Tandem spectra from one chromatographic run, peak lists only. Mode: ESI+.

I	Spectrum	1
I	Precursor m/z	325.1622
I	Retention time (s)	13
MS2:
142.948(84)
150.015(90)
164.931(1000)
169.987(90)
170.092(49)
178.060(51)
180.898(113)
186.915(125)
191.043(81)
191.077(43)
200.043(404)
202.887(51)
//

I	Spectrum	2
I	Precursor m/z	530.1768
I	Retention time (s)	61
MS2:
132.044(35)
144.081(34)
146.062(154)
147.065(26)
159.092(41)
188.072(1000)
189.075(137)
190.079(15)
205.099(168)
206.102(15)
227.076(11)
306.045(15)
346.138(11)
370.050(17)
//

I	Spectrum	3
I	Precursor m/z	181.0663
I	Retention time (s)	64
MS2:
69.045(20)
78.034(592)
79.038(41)
96.045(421)
97.049(23)
97.969(14)
105.042(13)
106.030(183)
107.036(24)
124.051(1000)
125.053(78)
135.056(188)
142.062(47)
//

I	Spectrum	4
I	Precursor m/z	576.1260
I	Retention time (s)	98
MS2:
105.034(64)
174.024(397)
180.066(50)
192.034(419)
193.037(47)
210.044(328)
211.048(28)
218.013(869)
219.017(86)
224.030(29)
228.055(145)
236.023(997)
237.027(118)
254.034(1000)
255.037(111)
272.044(132)
273.050(17)
309.091(147)
310.093(50)
327.103(382)
328.104(58)
340.048(50)
345.113(205)
346.114(26)
353.080(139)
354.086(34)
358.059(57)
371.091(113)
372.094(36)
397.069(909)
398.073(224)
399.073(35)
415.079(783)
416.083(157)
417.086(36)
453.025(27)
//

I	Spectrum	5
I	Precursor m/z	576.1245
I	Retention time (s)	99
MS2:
105.033(84)
174.023(330)
175.027(38)
180.065(42)
192.033(401)
193.036(44)
210.044(331)
218.013(915)
219.016(88)
228.053(136)
236.023(1000)
237.026(115)
238.028(20)
254.033(810)
255.036(82)
256.033(23)
272.043(152)
309.088(180)
310.093(31)
327.100(374)
328.105(81)
340.048(40)
345.111(206)
346.113(33)
353.079(150)
354.083(26)
358.059(72)
371.090(104)
379.059(30)
397.068(911)
398.071(193)
399.072(41)
415.079(812)
416.083(156)
417.086(37)
471.037(23)
//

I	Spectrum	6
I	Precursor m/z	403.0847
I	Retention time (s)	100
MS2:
105.032(269)
106.037(26)
134.059(24)
147.044(108)
162.053(21)
171.033(11)
178.014(12)
178.998(11)
180.041(23)
180.072(10)
192.031(10)
196.023(10)
198.048(35)
202.049(12)
223.095(11)
224.029(1000)
225.030(86)
226.033(18)
227.086(11)
236.028(12)
242.040(18)
282.068(30)
295.101(131)
300.084(27)
339.090(24)
344.069(25)
383.082(33)
//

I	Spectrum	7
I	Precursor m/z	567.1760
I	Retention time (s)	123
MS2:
91.056(26)
97.991(46)
130.052(77)
147.077(32)
160.031(27)
188.039(82)
192.037(29)
203.032(26)
236.062(27)
259.077(1000)
260.078(114)
261.078(32)
265.123(69)
277.088(783)
278.091(85)
281.075(28)
287.101(73)
295.104(24)
303.076(258)
305.081(38)
309.086(54)
312.067(41)
344.131(204)
345.109(32)
377.122(36)
449.134(44)
461.183(31)
462.173(33)
479.194(67)
480.198(27)
523.187(66)
567.178(99)
//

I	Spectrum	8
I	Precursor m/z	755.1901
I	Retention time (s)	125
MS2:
232.986(20)
259.077(813)
260.078(134)
277.088(597)
278.091(101)
287.102(377)
288.105(34)
295.100(45)
303.068(146)
304.067(39)
309.086(25)
321.077(175)
322.078(39)
327.103(23)
339.088(126)
344.130(288)
345.127(71)
362.139(26)
391.054(25)
395.126(63)
431.121(23)
461.184(36)
462.171(63)
463.168(21)
479.195(219)
480.202(53)
491.079(268)
492.084(57)
509.090(132)
510.089(28)
523.186(191)
524.186(55)
567.176(1000)
568.177(293)
569.174(76)
755.192(24)
//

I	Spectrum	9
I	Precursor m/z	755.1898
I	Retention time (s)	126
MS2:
188.038(29)
231.113(24)
232.987(26)
248.059(22)
259.077(1000)
260.080(163)
277.088(718)
278.091(109)
281.080(23)
287.101(390)
288.105(32)
303.067(181)
304.070(24)
309.086(25)
321.076(164)
339.090(116)
344.130(328)
345.130(86)
373.038(23)
377.119(39)
395.129(50)
449.135(39)
462.170(45)
479.197(200)
480.195(38)
491.079(255)
492.088(61)
505.174(23)
509.088(113)
523.186(126)
524.196(31)
549.162(29)
550.151(26)
567.176(831)
568.180(256)
569.185(59)
//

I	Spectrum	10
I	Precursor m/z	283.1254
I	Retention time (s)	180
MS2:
84.044(193)
109.066(1000)
110.068(140)
117.058(839)
118.061(53)
129.067(70)
130.050(491)
131.055(34)
131.075(86)
137.061(168)
141.059(75)
142.067(41)
143.074(559)
144.045(79)
144.079(68)
145.054(200)
147.076(42)
154.089(74)
158.086(235)
159.068(42)
159.088(41)
169.054(149)
187.064(91)
195.978(51)
197.972(48)
209.992(59)
211.991(36)
220.984(56)
223.972(750)
224.974(107)
225.970(649)
226.973(38)
237.003(48)
239.004(35)
265.982(159)
267.982(126)
//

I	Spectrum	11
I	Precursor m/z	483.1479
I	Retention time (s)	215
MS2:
85.029(13)
119.013(17)
123.054(12)
137.061(17)
151.047(26)
151.077(34)
152.034(26)
169.059(39)
191.106(12)
203.073(18)
223.171(10)
233.120(18)
271.171(12)
276.122(48)
277.121(10)
287.088(23)
289.108(12)
293.149(1000)
294.152(176)
295.153(23)
305.102(92)
306.101(18)
307.115(172)
308.118(31)
309.139(10)
310.196(10)
373.127(11)
401.120(17)
403.138(19)
463.132(10)
465.132(31)
481.129(44)
483.148(217)
//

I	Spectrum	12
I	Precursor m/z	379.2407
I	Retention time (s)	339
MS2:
93.071(42)
109.078(104)
121.067(50)
135.090(53)
145.104(55)
175.114(40)
379.240(1000)
//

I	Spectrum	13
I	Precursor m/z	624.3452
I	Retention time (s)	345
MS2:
255.212(89)
256.213(20)
273.222(24)
289.944(14)
331.955(17)
393.970(36)
413.978(12)
415.973(21)
449.255(16)
455.989(18)
475.993(31)
477.989(54)
540.005(112)
541.010(15)
558.017(32)
622.028(1000)
//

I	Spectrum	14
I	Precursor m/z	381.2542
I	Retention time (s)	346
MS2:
105.069(50)
109.077(109)
162.020(54)
363.241(75)
381.256(1000)
//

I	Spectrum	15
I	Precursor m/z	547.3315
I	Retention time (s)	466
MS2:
263.047(87)
319.112(306)
320.112(46)
321.121(19)
375.172(1000)
376.177(218)
377.181(67)
393.178(18)
431.236(349)
432.237(75)
487.295(106)
488.303(48)
509.279(202)
510.279(63)
//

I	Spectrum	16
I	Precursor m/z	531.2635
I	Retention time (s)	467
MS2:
319.116(62)
375.175(155)
376.178(47)
431.234(41)
432.232(27)
531.262(1000)
//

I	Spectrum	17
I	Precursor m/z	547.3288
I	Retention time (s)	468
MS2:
263.052(37)
319.111(348)
320.118(56)
375.116(20)
375.173(1000)
376.176(265)
377.183(46)
393.180(33)
431.236(347)
432.236(83)
433.237(24)
453.227(30)
487.295(101)
488.302(47)
509.277(313)
510.284(48)
//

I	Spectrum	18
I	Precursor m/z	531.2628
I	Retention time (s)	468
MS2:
194.942(27)
319.111(85)
375.173(113)
376.180(38)
531.262(1000)
//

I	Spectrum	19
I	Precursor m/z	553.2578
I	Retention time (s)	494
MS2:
419.184(43)
550.633(342)
551.630(170)
553.257(1000)
//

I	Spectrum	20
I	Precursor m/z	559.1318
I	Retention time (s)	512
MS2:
559.132(1000)
//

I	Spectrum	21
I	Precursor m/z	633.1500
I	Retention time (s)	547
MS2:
299.059(26)
633.151(1000)
//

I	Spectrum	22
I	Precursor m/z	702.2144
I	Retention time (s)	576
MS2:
223.068(880)
225.044(302)
267.000(315)
281.053(624)
285.012(825)
286.012(331)
299.064(821)
341.020(649)
355.075(955)
356.077(1000)
359.038(539)
360.022(270)
371.104(487)
429.087(347)
//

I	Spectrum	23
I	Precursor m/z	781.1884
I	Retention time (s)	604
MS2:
149.044(6)
223.062(19)
224.065(10)
225.063(8)
267.002(21)
269.000(10)
281.053(8)
282.048(12)
285.011(15)
299.065(19)
300.066(9)
301.059(16)
343.017(7)
355.074(55)
356.072(31)
357.070(50)
358.071(8)
359.029(9)
361.030(14)
371.099(12)
372.101(8)
373.100(19)
375.090(6)
429.082(7)
430.084(11)
431.083(9)
432.097(9)
781.186(1000)
//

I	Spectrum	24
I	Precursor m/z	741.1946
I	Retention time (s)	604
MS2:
73.047(79)
147.067(178)
148.066(81)
149.047(352)
150.047(70)
167.059(118)
190.902(65)
207.034(122)
221.086(225)
222.090(70)
225.044(209)
239.096(336)
240.093(136)
281.053(872)
282.050(105)
283.052(91)
285.012(129)
299.062(1000)
300.061(249)
301.055(107)
341.018(361)
342.018(106)
343.021(67)
344.977(135)
355.072(304)
356.067(60)
359.030(736)
360.031(250)
361.031(106)
415.037(314)
416.037(169)
417.040(66)
429.097(72)
431.090(58)
504.112(56)
525.179(70)
//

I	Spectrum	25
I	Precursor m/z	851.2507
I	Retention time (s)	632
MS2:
73.047(39)
147.069(41)
149.047(34)
223.065(233)
224.066(38)
225.060(36)
267.000(94)
281.054(176)
282.052(41)
283.052(33)
285.012(94)
286.013(36)
297.084(75)
299.063(264)
300.065(60)
301.059(46)
341.021(148)
342.020(53)
355.071(1000)
356.073(347)
357.070(192)
358.068(60)
359.029(311)
360.030(96)
361.026(41)
371.101(419)
372.103(163)
373.096(105)
374.100(35)
415.036(39)
429.090(249)
430.091(111)
431.089(39)
445.118(113)
446.119(87)
503.106(34)
//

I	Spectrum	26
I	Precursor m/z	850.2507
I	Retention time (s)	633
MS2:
73.047(43)
147.068(35)
149.045(92)
223.066(252)
224.067(33)
225.047(45)
226.046(32)
239.095(33)
266.998(70)
268.996(30)
281.053(179)
282.051(32)
285.011(127)
286.011(47)
297.084(80)
299.064(304)
300.063(74)
341.019(146)
342.022(54)
355.071(1000)
356.071(306)
357.071(183)
358.065(68)
359.031(252)
360.029(76)
361.030(39)
371.103(257)
372.101(108)
373.100(72)
429.087(198)
430.086(91)
431.086(65)
445.120(106)
446.116(32)
447.119(30)
504.107(28)
//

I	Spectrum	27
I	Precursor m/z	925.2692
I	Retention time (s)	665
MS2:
73.045(39)
147.066(63)
149.043(50)
221.082(40)
223.064(118)
267.001(46)
268.004(33)
281.055(132)
282.051(45)
283.047(33)
285.013(127)
287.006(37)
288.010(33)
297.084(69)
299.064(282)
300.064(68)
341.022(108)
342.023(95)
355.072(1000)
356.072(204)
357.069(173)
358.067(49)
359.030(244)
360.034(82)
361.027(58)
371.103(336)
372.103(155)
373.097(84)
374.084(38)
415.035(37)
429.089(314)
430.089(93)
431.088(49)
445.119(125)
446.118(34)
447.124(55)
//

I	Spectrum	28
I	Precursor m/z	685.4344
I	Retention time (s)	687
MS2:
685.435(1000)
//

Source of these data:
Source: Homo sapiens
Acquired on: maXis
Clinical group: pregnant
Method: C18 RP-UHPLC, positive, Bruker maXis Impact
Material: urine
Treatment: before probiotic supplement
Study: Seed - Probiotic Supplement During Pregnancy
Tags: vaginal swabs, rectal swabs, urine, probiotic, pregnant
